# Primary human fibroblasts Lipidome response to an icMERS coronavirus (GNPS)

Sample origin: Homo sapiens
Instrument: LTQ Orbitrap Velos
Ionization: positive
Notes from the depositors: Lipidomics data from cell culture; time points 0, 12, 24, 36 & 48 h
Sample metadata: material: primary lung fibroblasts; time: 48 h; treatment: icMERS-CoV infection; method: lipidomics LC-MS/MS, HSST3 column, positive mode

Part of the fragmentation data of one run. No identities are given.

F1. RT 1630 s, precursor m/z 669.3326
- +++ (over 20%): 613.269 369.182 557.206 669.331
- ++ (5 to 20%): 181.026 301.156 313.120 501.143 245.094
- + (up to 5%): 283.109 383.198

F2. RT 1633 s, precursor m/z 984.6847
- +++ (over 20%): 227.264 967.898 967.037
- ++ (5 to 20%): 459.511 899.811 255.220 741.767
- + (up to 5%): 769.678 924.484 331.310 601.670 622.776 926.913 243.267

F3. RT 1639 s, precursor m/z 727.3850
- +++ (over 20%): 709.592 669.603 667.426 628.637 708.835 629.693 710.564 668.467 683.383
- ++ (5 to 20%): 615.702 517.868 639.527 607.587 717.972

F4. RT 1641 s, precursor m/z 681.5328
- +++ (over 20%): 133.086 510.369 594.426 184.073 177.112
- ++ (5 to 20%): 117.091 376.257 124.080 102.068 131.072
- + (up to 5%): 97.101 291.195 185.078 468.287

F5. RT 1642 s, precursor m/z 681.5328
- +++ (over 20%): 594.540 673.082 673.693 547.166
- ++ (5 to 20%): 663.693 664.646 629.265 593.787 356.062 651.278
- + (up to 5%): 341.338 400.066 621.682 623.595

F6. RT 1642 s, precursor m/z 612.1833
- +++ (over 20%): 357.068 355.070 356.071 221.084
- ++ (5 to 20%): 239.095 149.045 299.062 285.010 301.059 417.035 309.279 287.007 223.081 402.982

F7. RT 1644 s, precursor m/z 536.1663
- +++ (over 20%): 299.062 281.051 149.045 415.037 344.977
- ++ (5 to 20%): 359.029 167.055 223.064 221.084 341.018 239.095
- + (up to 5%): 326.966 503.107 225.043

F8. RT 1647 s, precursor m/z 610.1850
- +++ (over 20%): 355.070 285.010 221.084 299.062
- ++ (5 to 20%): 239.095 149.045 281.051 400.985 415.036 418.995 167.055
- + (up to 5%): 344.977 266.999 225.043

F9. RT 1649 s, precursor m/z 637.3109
- +++ (over 20%): 637.305 393.086 337.024
- ++ (5 to 20%): 147.117 353.188 165.031 525.174 260.992 581.232 449.149 469.117
- + (up to 5%): 297.125 363.172 413.055

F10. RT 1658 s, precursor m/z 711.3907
- +++ (over 20%): 653.561 693.514 692.629 613.688 652.625 675.722 694.569 651.531
- ++ (5 to 20%): 702.930 623.595 325.105 689.286 649.489 591.571

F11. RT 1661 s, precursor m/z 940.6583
- +++ (over 20%): 227.137 566.263 923.714 199.184
- ++ (5 to 20%): 584.278 922.582 567.299 487.393 227.782 856.614 340.034 243.088
- + (up to 5%): 853.901 503.400

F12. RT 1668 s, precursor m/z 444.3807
- +++ (over 20%): 427.337 426.355 388.379 318.279 386.401
- ++ (5 to 20%): 223.229 300.208 384.378 385.246 224.152 429.206 359.272 409.303 387.374

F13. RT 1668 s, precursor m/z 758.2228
- +++ (over 20%): 184.073 299.062 359.028 149.045 281.051 415.036 355.070 341.018 221.084 225.043 239.095
- ++ (5 to 20%): 167.055 429.089 344.976

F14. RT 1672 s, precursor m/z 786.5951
- +++ (over 20%): 311.295 184.073
- ++ (5 to 20%): 133.086

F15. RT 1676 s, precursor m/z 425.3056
- +++ (over 20%): 323.333 407.451 267.241 381.388 369.342
- ++ (5 to 20%): 321.331 211.114 397.467 408.482 351.360 365.376
- + (up to 5%): 341.338 379.392 367.346

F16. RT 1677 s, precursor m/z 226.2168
- +++ (over 20%): 208.222 209.201 167.173 166.133 173.188
- ++ (5 to 20%): 191.178 150.158
- + (up to 5%): 198.248 163.123 123.142 152.186

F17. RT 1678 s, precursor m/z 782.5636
- +++ (over 20%): 765.653
- ++ (5 to 20%): 723.690 764.755
- + (up to 5%): 599.662 766.601 184.156 722.257

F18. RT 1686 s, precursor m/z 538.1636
- +++ (over 20%): 417.035 301.059 299.062 149.045 283.048 281.052 300.063 361.026 282.051
- ++ (5 to 20%): 167.055 151.042 505.105 346.974 415.035

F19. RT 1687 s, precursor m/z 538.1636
- +++ (over 20%): 521.285 505.205 520.623
- ++ (5 to 20%): 283.126 281.105
- + (up to 5%): 282.082 522.234

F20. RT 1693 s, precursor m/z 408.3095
- +++ (over 20%): 390.449 221.222 250.221 266.275 391.373 249.207
- ++ (5 to 20%): 136.176 294.207 348.411 222.245 363.435 251.211 352.421 123.098

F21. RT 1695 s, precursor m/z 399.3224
- +++ (over 20%): 299.196 255.152 381.288 273.222 382.404 343.230
- ++ (5 to 20%): 199.102 129.041 371.388 339.352 353.353 287.233 315.227
- + (up to 5%): 267.230

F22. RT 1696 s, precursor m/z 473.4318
- +++ (over 20%): 455.362 417.261 456.317 413.173
- ++ (5 to 20%): 253.150 438.506 385.304 361.062 371.313 233.225 239.258 351.409 209.212 244.269

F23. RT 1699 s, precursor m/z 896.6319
- +++ (over 20%): 227.189 199.114 879.872
- ++ (5 to 20%): 878.784
- + (up to 5%): 487.488 809.605 459.463 503.475 811.656 711.819 864.734 653.540

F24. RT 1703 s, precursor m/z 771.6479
- +++ (over 20%): 753.731 711.695 673.692 713.744 754.763 594.568 640.699 727.616 712.574 659.708 653.614 735.646 728.746 641.710

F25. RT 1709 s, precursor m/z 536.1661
- +++ (over 20%): 299.062 281.051 149.045 415.036 344.976
- ++ (5 to 20%): 167.055 359.029 223.063 221.084 341.018 239.095
- + (up to 5%): 326.965 225.043 503.106

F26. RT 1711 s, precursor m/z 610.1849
- +++ (over 20%): 285.009 355.070 299.062 221.084 149.045 239.095 281.051 400.985
- ++ (5 to 20%): 418.995 344.976 167.055 266.999 171.138 225.043

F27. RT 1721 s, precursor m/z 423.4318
- +++ (over 20%): 405.430 140.153 377.442 367.293
- ++ (5 to 20%): 406.467 387.443 349.397 363.326 365.448
- + (up to 5%): 391.452 281.233 395.340 311.197 335.341

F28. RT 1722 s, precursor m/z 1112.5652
- +++ (over 20%): 309.212 441.375 1027.722 1064.025 1049.012 1095.378 1096.076 1077.995 389.715 759.702 821.978 955.508 791.128 480.431

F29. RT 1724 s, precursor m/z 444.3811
- +++ (over 20%): 426.430 427.351 311.383 409.447
- ++ (5 to 20%): 325.362 223.222 401.338 429.191 388.409 224.220 367.381 384.363 359.192 385.414

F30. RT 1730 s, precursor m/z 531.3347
- +++ (over 20%): 475.340 513.424 446.388
- ++ (5 to 20%): 471.378 514.501 457.389 441.451 473.442 495.464
- + (up to 5%): 496.389 476.349 401.336 419.424 377.394

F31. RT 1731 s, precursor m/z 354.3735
- +++ (over 20%): 336.378 337.373 319.381
- ++ (5 to 20%): 309.281 266.984 294.342 295.271
- + (up to 5%): 323.354 284.346 103.141 175.203

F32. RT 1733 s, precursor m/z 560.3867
- +++ (over 20%): 542.569 543.495 551.975 475.196 541.671 525.456
- ++ (5 to 20%): 500.494 476.270 502.445 516.595 460.908 448.524 473.456 497.505

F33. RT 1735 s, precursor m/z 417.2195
- +++ (over 20%): 361.217
- ++ (5 to 20%): 363.245 399.390 375.347 362.248 319.246
- + (up to 5%): 305.222 400.370

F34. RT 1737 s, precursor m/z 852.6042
- +++ (over 20%): 227.183 199.130 835.736
- ++ (5 to 20%): 765.742 459.464 487.480
- + (up to 5%): 834.610 531.551 199.907 503.415

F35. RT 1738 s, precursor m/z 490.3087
- +++ (over 20%): 472.363 473.489
- ++ (5 to 20%): 455.424 430.428 434.386 378.439 377.437 454.505 403.236 401.254 481.932 432.459 405.301 427.336

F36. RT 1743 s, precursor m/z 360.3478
- +++ (over 20%): 305.156 115.064 343.252 342.354
- ++ (5 to 20%): 263.150 319.263 97.110 307.210 99.108 304.254 297.143 234.247
- + (up to 5%): 154.978 191.212

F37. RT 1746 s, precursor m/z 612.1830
- +++ (over 20%): 357.067 285.009 287.006 149.045 355.069 221.084 299.062 286.010 239.094 301.059 356.070 402.982 420.993 307.187

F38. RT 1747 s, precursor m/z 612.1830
- +++ (over 20%): 357.101 355.096 356.085 595.451 593.535
- ++ (5 to 20%): 594.505 579.186 373.212 283.061
- + (up to 5%): 281.087 527.440 221.135 604.022 391.453

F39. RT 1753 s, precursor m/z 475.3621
- +++ (over 20%): 419.225 418.222 363.162
- ++ (5 to 20%): 362.159 195.138 196.141
- + (up to 5%): 307.099 361.155

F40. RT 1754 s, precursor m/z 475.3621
- +++ (over 20%): 458.464 419.327
- ++ (5 to 20%): 418.349

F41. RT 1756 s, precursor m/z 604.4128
- +++ (over 20%): 227.156 228.125 586.417
- ++ (5 to 20%): 587.526 132.123 309.337 595.813 544.470 492.548 560.357
- + (up to 5%): 545.615 362.957 546.561 229.183

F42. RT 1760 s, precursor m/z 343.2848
- +++ (over 20%): 325.329 283.319
- ++ (5 to 20%): 325.259 211.095 183.063 282.317 240.234 326.984 255.121 287.165 287.207
- + (up to 5%): 114.861 249.159 95.087

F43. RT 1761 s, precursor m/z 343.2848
- +++ (over 20%): 325.386 231.127
- ++ (5 to 20%): 119.066 255.186 307.254 283.279 269.109 217.172 243.195 301.169 240.300 259.260
- + (up to 5%): 273.218 287.275

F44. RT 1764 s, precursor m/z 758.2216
- +++ (over 20%): 184.073 299.062 359.029 149.045 281.051 415.036 355.070 225.043 341.018 221.084 227.200 239.095
- ++ (5 to 20%): 344.976 167.055

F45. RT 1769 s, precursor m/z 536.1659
- +++ (over 20%): 299.062 281.051 149.045 415.037 344.977
- ++ (5 to 20%): 359.029 167.055 221.084 223.064 341.018 239.095
- + (up to 5%): 326.965 225.043 355.070

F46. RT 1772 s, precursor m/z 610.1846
- +++ (over 20%): 355.070 285.010 221.084 299.062 149.045 239.095 281.051 400.985
- ++ (5 to 20%): 418.996 344.976 167.055 266.999 415.036 311.294

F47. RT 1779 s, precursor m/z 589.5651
- +++ (over 20%): 571.529 306.312 502.608 572.419 531.376 553.614
- ++ (5 to 20%): 459.361 529.569 513.449 505.336 530.587 557.554 385.217 581.059

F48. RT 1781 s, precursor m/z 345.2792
- +++ (over 20%): 201.142 327.245
- ++ (5 to 20%): 219.130 173.161 271.106
- + (up to 5%): 149.059 328.287 299.231 243.253 287.128 261.214 289.234 191.130 163.152

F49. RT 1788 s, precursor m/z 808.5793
- +++ (over 20%): 199.169 227.201 184.073
- + (up to 5%): 111.044

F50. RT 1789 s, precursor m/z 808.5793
- +++ (over 20%): 227.170 199.175 791.766
- ++ (5 to 20%): 749.692 790.679 721.549 459.403 184.176 255.294
- + (up to 5%): 623.715 625.776 487.430 728.745 228.024

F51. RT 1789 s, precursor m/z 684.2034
- +++ (over 20%): 359.028 149.045 225.043 341.018 285.010 221.084 355.070 239.095 299.062
- ++ (5 to 20%): 167.055 400.985 281.051 418.996 324.987

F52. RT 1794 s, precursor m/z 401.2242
- +++ (over 20%): 345.347 383.397
- ++ (5 to 20%): 384.356 312.319 346.338 355.413 365.406
- + (up to 5%): 149.065 327.304 275.227 271.269 359.399 338.372

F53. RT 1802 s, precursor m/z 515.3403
- +++ (over 20%): 459.266 441.256 403.203
- + (up to 5%): 347.141 385.193 497.319

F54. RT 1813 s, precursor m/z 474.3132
- +++ (over 20%): 418.337 457.411 325.375
- ++ (5 to 20%): 362.248
- + (up to 5%): 417.160 419.242

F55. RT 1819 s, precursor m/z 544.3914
- +++ (over 20%): 526.464 457.338 527.454 383.425 509.433 488.437
- ++ (5 to 20%): 500.535 484.448 452.741 485.511 497.434 508.542 501.482 227.212

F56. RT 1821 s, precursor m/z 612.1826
- +++ (over 20%): 357.067 355.070 356.070 221.084 285.010 149.045 287.006
- ++ (5 to 20%): 239.095 299.062 301.059 402.983 417.035 223.080 286.010

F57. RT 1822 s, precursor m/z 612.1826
- +++ (over 20%): 357.108 355.140 356.130
- ++ (5 to 20%): 595.569 594.544 579.266 373.150 593.627
- + (up to 5%): 371.229 281.082 283.062 221.124 527.379

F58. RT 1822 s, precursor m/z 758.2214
- +++ (over 20%): 184.073 299.062 359.028 281.051 415.036 355.070 149.045 429.089 221.084 341.018
- ++ (5 to 20%): 225.043 239.094 167.056 503.107

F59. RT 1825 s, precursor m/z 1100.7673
- +++ (over 20%): 227.201 1083.866
- ++ (5 to 20%): 359.343 531.499 557.433 619.391 227.952
- + (up to 5%): 487.510 1016.028 857.814 661.796 787.977 1082.323 639.717

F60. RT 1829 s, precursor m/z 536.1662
- +++ (over 20%): 299.062 281.051 149.045 415.037 344.976
- ++ (5 to 20%): 359.029 167.055 221.084 223.064 341.018 239.095
- + (up to 5%): 326.965 225.043 503.108

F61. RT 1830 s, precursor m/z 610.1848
- +++ (over 20%): 355.070 285.010 221.084 299.062
- ++ (5 to 20%): 149.045 239.095 281.051 400.985 415.036 418.995 167.055
- + (up to 5%): 344.976 311.294 225.043

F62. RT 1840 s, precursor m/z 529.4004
- +++ (over 20%): 511.346 469.439 512.339
- ++ (5 to 20%): 473.464 520.542 441.415 497.450 485.481 403.393 455.372 457.317 417.394 397.247 351.339

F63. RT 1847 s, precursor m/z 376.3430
- +++ (over 20%): 359.232 358.320 341.192
- ++ (5 to 20%): 360.187 316.213 332.207 331.086 318.089 123.151 317.021 314.867 265.279 271.266
- + (up to 5%): 157.126

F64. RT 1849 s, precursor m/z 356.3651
- +++ (over 20%): 338.342 295.300 286.010
- ++ (5 to 20%): 285.009 282.316 310.347 287.007 100.076 296.331
- + (up to 5%): 268.300 95.085 97.101 111.117 267.997

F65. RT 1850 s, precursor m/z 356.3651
- +++ (over 20%): 338.347 339.299 295.334
- ++ (5 to 20%): 296.251 310.384 268.164 311.316
- + (up to 5%): 267.187 300.298 283.212 320.306 314.297 223.145 298.309

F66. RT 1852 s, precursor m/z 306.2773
- +++ (over 20%): 289.299
- ++ (5 to 20%): 278.167 264.223 152.166 246.286 243.281 220.281 248.221 262.783 270.304 202.161 199.125 225.207 136.127

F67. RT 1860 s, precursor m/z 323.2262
- +++ (over 20%): 263.312 179.163 265.275 235.285 295.356 97.055 306.343 281.352 225.286 267.320 211.160 155.120 237.274 193.216

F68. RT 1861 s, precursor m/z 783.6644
- +++ (over 20%): 184.073 146.982
- ++ (5 to 20%): 600.503 185.077 578.521 724.502 207.998
- + (up to 5%): 323.221 125.000 114.082 215.180 344.814 273.822 759.336

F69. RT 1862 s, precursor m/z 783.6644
- +++ (over 20%): 724.633 765.569 723.618
- ++ (5 to 20%): 725.682 499.275 747.584 600.738 751.616 766.676 739.898 184.036 730.861
- + (up to 5%): 599.722 726.332

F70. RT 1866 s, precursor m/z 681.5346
- +++ (over 20%): 323.285 397.328
- ++ (5 to 20%): 663.628
- + (up to 5%): 415.411 324.239 379.352 341.263 398.220 651.682

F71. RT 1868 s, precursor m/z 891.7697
- +++ (over 20%): 607.637 873.716
- ++ (5 to 20%): 606.951 804.735 855.760 874.600 867.754 867.142 675.515 847.622 533.393
- + (up to 5%): 846.037 833.514 831.983

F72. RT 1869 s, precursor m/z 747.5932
- +++ (over 20%): 407.405 481.437 463.454 649.766 729.505
- ++ (5 to 20%): 408.435 406.407 629.738 730.591 184.091

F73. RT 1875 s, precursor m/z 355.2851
- +++ (over 20%): 299.164 233.153 285.010
- ++ (5 to 20%): 177.091 149.060 109.101 266.998
- + (up to 5%): 95.086 312.327 324.326 97.101 313.330 336.328 123.117

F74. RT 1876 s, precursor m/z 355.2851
- +++ (over 20%): 243.089 299.191 337.301 355.288 130.991
- ++ (5 to 20%): 233.135 267.020 295.287 281.272 113.053 313.374 309.264 338.355 310.380

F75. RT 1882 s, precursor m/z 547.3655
- +++ (over 20%): 529.501 530.477 489.494
- ++ (5 to 20%): 515.492 487.481 528.539 511.605 473.445 538.829
- + (up to 5%): 397.322 502.730 415.336 435.284 471.485

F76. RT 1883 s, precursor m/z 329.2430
- +++ (over 20%): 311.189 253.003 251.021
- ++ (5 to 20%): 183.169 255.263 312.295 273.280 137.089 197.161 189.104 269.250 297.252 203.163 245.290

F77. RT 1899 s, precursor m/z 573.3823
- +++ (over 20%): 555.586 515.454 513.447 554.537 556.528
- ++ (5 to 20%): 423.360 529.519 488.318 485.434 461.491 371.276 499.463 487.421 383.304

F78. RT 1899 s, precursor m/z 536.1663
- +++ (over 20%): 299.062 281.051 149.045 415.037 344.976
- ++ (5 to 20%): 167.055 359.029 221.084 223.063 239.095 341.018
- + (up to 5%): 326.966 225.043 355.070

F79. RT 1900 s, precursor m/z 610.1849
- +++ (over 20%): 285.010 355.070 221.084 299.062 149.045 239.095 281.051 400.985
- ++ (5 to 20%): 418.995 344.976 167.055 266.999 415.037 225.043

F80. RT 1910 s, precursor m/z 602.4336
- +++ (over 20%): 585.616 515.463 584.642 583.960 542.567 517.493 544.499
- ++ (5 to 20%): 567.605 593.543 490.549 546.406 543.597 539.601 529.480

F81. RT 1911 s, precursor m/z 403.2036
- +++ (over 20%): 347.235
- ++ (5 to 20%): 385.417 329.203
- + (up to 5%): 386.423 291.267 348.349

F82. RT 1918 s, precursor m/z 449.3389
- +++ (over 20%): 431.382 389.374
- ++ (5 to 20%): 391.395 432.518 433.259 375.389 393.291 403.411 376.282 361.395
- + (up to 5%): 123.097 406.305 405.387 414.465

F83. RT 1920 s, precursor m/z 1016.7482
- +++ (over 20%): 227.180
- ++ (5 to 20%): 999.897 359.334
- + (up to 5%): 271.233 998.659 255.277 773.758

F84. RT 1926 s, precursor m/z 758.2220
- +++ (over 20%): 184.073 299.062 359.028 149.045 281.051 415.036 355.069 221.084 341.018 225.043
- ++ (5 to 20%): 239.095 344.976 167.055 285.010

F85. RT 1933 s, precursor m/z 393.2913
- +++ (over 20%): 375.435 281.229 280.205 149.058 150.069 151.065
- ++ (5 to 20%): 376.445 279.203 263.148 262.191 168.187 169.141 167.129 261.132

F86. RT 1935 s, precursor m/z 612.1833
- +++ (over 20%): 357.067 285.009 287.006 149.045 355.069 221.084 299.061 239.095 286.009 301.059 356.070 402.982 223.080 420.992

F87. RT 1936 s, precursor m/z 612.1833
- +++ (over 20%): 357.089 355.095 356.101
- ++ (5 to 20%): 595.482 579.304 594.621 373.174
- + (up to 5%): 371.222 283.132 221.132 281.044 372.155 593.659 357.994

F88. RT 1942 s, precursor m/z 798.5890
- +++ (over 20%): 739.704 780.806 591.769 781.759 763.021 700.783 711.672
- ++ (5 to 20%): 208.067 776.392 613.767 657.520 738.691 740.823 668.650

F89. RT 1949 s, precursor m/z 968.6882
- +++ (over 20%): 227.214
- ++ (5 to 20%): 594.304 951.854
- + (up to 5%): 487.416 595.314 950.883 531.550 359.383 612.331

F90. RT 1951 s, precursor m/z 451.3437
- +++ (over 20%): 433.367 392.342
- ++ (5 to 20%): 415.483 434.439 405.441 391.325 423.295 393.433 223.123 409.489
- + (up to 5%): 309.364 395.419 339.149 307.271

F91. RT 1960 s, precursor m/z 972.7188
- +++ (over 20%): 227.202
- ++ (5 to 20%): 955.938 359.356 271.315
- + (up to 5%): 228.107 954.849 729.660 887.580
